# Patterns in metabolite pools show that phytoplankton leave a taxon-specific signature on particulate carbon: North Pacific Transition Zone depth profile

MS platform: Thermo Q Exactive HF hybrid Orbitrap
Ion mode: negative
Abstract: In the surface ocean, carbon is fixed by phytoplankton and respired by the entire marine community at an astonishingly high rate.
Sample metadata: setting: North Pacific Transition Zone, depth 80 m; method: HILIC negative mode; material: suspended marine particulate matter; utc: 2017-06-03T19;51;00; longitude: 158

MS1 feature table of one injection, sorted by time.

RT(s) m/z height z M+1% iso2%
1119 132.867 1.3e5 - - -
1119 112.998 1.2e5 - - -
1119 216.830 9.1e4 - - -
1119 252.922 9.0e4 - - -
1120 61.028 2.0e5 - - -
1120 137.035 1.3e5 - - -
1120 129.091 1.2e5 - - -
1121 60.980 2.5e5 - - -
1121 156.000 1.0e5 - - -
1121 213.074 7.2e4 - - -
1123 108.019 1.7e5 - - -
1123 118.903 1.1e5 - - -
1124 157.051 1.9e5 - - -
1124 138.066 1.9e5 - - -
1125 74.024 1.4e5 - - -
1126 112.985 1.3e5 - - -
1127 61.027 3.4e5 - - -
1129 223.798 1.1e5 - - -
1133 107.933 1.2e5 - - -
1134 131.035 3.4e5 - - -
1134 157.051 1.9e5 - - -
1134 175.062 1.7e5 - - -
1134 216.830 1.3e5 - - -
1134 147.067 1.2e5 - - -
1136 133.051 2.2e5 - - -
1136 119.024 9.8e4 - - -
1139 184.007 8.9e4 - - -
1140 60.974 1.7e5 - - -
1140 158.008 1.4e5 - - -
1141 60.947 3.8e5 - - -
1142 83.993 9.5e4 - - -
1143 61.998 2.0e5 - - -
1143 125.035 1.3e5 - - -
1144 129.091 1.3e5 - - -
1144 223.798 1.0e5 - - -
1148 143.071 8.8e4 - - -
1149 157.051 1.1e5 - - -
1150 61.004 2.4e5 - - -
1151 100.039 1.3e5 - - -
1152 61.005 1.2e5 - - -
1152 61.009 1.5e5 - - -
1154 171.138 1.1e5 - - -
1155 156.000 1.2e5 - - -
1156 312.896 1.3e5 - - -
1157 226.054 1.2e5 - - -
1157 132.867 9.4e4 - - -
1158 61.010 1.5e5 - - -
1158 74.024 1.2e5 - - -
1159 65.013 4.1e5 - - -
1159 114.019 2.1e5 - - -
1160 172.976 1.3e5 - - -
1161 60.974 2.0e5 - - -
1162 104.985 1.4e5 - - -
1162 60.980 1.9e5 - - -
1163 227.519 2.3e5 - - -
1163 118.941 1.2e5 - - -
1163 184.007 9.0e4 - - -
1165 145.051 3.9e5 - - -
1165 61.027 3.8e5 - - -
1165 136.051 3.7e5 - - -
1165 131.036 2.4e5 - - -
1165 122.035 2.3e5 - - -
1165 97.040 2.1e5 - - -
1165 107.024 2.1e5 - - -
1165 125.035 1.8e5 - - -
1165 98.024 1.8e5 - - -
1165 108.019 1.7e5 - - -
1165 137.035 1.2e5 - - -
1165 99.019 1.1e5 - - -
1166 129.091 1.7e5 - - -
1166 61.998 1.6e5 - - -
1166 312.398 7.4e4 - - -
1167 238.892 3.2e5 - - -
1167 61.009 2.2e5 - - -
1167 112.985 1.5e5 - - -
1168 88.003 1.4e5 - - -
1169 61.004 1.9e5 - - -
1169 171.139 1.3e5 - - -
1169 91.039 9.2e4 - - -
1171 64.000 1.3e5 - - -
1172 114.019 1.2e5 - - -
1173 98.955 8.9e4 - - -
1174 117.018 1.4e5 - - -
1176 159.067 1.7e5 - - -
1177 172.976 1.2e5 - - -
1177 96.008 1.1e5 - - -
1179 172.062 1.1e5 - - -
1181 310.898 1.4e5 - - -
1181 60.957 2.4e5 - - -
1181 61.008 1.8e5 - - -
1181 133.051 1.7e5 - - -
1181 74.024 1.7e5 - - -
1181 147.067 1.2e5 - - -
1181 171.138 1.0e5 - - -
1181 311.399 1.0e5 - - -
1181 138.019 8.4e4 - - -
1182 148.051 3.3e5 - - -
1182 105.045 3.2e5 - - -
1182 92.024 3.1e5 - - -
1182 120.056 2.9e5 - - -
1182 134.035 2.9e5 - - -
1182 121.051 2.2e5 - - -
1182 171.067 2.1e5 - - -
1182 157.051 1.9e5 - - -
1182 130.040 1.8e5 - - -
1182 101.035 1.5e5 - - -
1182 111.055 1.3e5 - - -
1182 121.040 1.3e5 - - -
1182 311.898 1.2e5 - - -
1182 90.009 9.7e4 - - -
1183 122.035 3.0e5 - - -
1183 175.062 2.2e5 - - -
1183 97.040 2.2e5 - - -
1183 111.019 1.6e5 - - -
1183 138.066 1.5e5 - - -
1183 100.039 1.0e5 - - -
1185 72.992 1.1e5 - - -
1186 104.985 1.8e5 - - -
1186 112.985 1.3e5 - - -
1189 107.933 1.2e5 - - -
1189 116.906 1.0e5 - - -
1190 92.024 3.3e5 - - -
1190 65.013 3.1e5 - - -
1190 162.976 1.2e5 - - -
1190 311.399 1.5e5 - - -
1192 61.009 2.5e5 - - -
1192 60.974 1.6e5 - - -
1192 134.960 7.4e4 - - -
1193 61.002 3.9e5 - - -
1193 184.007 1.2e5 - - -
1195 61.018 4.2e5 - - -
1195 61.027 3.2e5 - - -
1195 138.019 8.2e4 - - -
1197 163.062 3.5e5 - - -
1197 108.019 2.4e5 - - -
1197 131.035 2.3e5 - - -
1197 227.522 2.1e5 - - -
1197 175.062 2.1e5 - - -
1197 147.067 1.9e5 - - -
1197 171.139 1.0e5 - - -
1199 156.000 1.2e5 - - -
1199 150.950 1.2e5 - - -
1200 107.933 9.5e4 - - -
1201 310.898 1.3e5 - - -
1202 157.051 1.4e5 - - -
1204 133.051 1.6e5 - - -
1204 121.040 1.2e5 - - -
1204 226.054 1.0e5 - - -
1204 138.066 1.0e5 - - -
1206 311.898 1.3e5 - - -
1206 193.973 1.2e5 - - -
1207 61.998 2.1e5 - - -
1207 61.011 1.7e5 - - -
1209 60.974 2.1e5 - - -
1209 117.018 1.3e5 - - -
1210 136.979 1.2e5 - - -
1212 116.934 3.8e5 - - -
1212 60.980 1.8e5 - - -
1215 61.009 2.5e5 - - -
1215 129.091 1.6e5 - - -
1215 158.008 1.3e5 - - -
1215 118.903 1.2e5 - - -
1215 312.398 1.2e5 - - -
1216 61.003 2.9e5 - - -
1216 171.139 1.7e5 - - -
1216 64.000 1.3e5 - - -
1216 96.008 9.4e4 - - -
1216 162.976 7.5e4 - - -
1217 60.957 3.5e5 - - -
1218 111.055 1.4e5 - - -
1218 83.993 1.1e5 - - -
1219 65.013 3.2e5 - - -
1219 99.019 1.2e5 - - -
1220 125.899 3.6e5 - - -
1221 161.979 1.1e5 - - -
1223 61.027 3.3e5 - - -
1224 150.950 1.1e5 - - -
1225 60.978 1.4e5 - - -
1225 100.039 9.7e4 - - -
1226 163.062 4.2e5 - - -
1226 120.056 3.9e5 - - -
1226 118.040 3.7e5 - - -
1226 108.019 3.5e5 - - -
1226 150.067 3.4e5 - - -
1226 124.051 3.3e5 - - -
1226 93.008 2.8e5 - - -
1226 90.009 2.5e5 - - -
1226 97.040 2.4e5 - - -
1226 147.067 2.4e5 - - -
1226 121.040 2.4e5 - - -
1226 162.067 2.3e5 - - -
1226 125.035 2.2e5 - - -
1226 111.055 1.7e5 - - -
1226 160.051 1.7e5 - - -
1226 137.035 1.6e5 - - -
1226 172.977 9.7e4 - - -
1227 118.903 1.0e5 - - -
1227 84.019 9.4e4 - - -
1228 129.055 1.5e5 - - -
1228 193.973 1.1e5 - - -
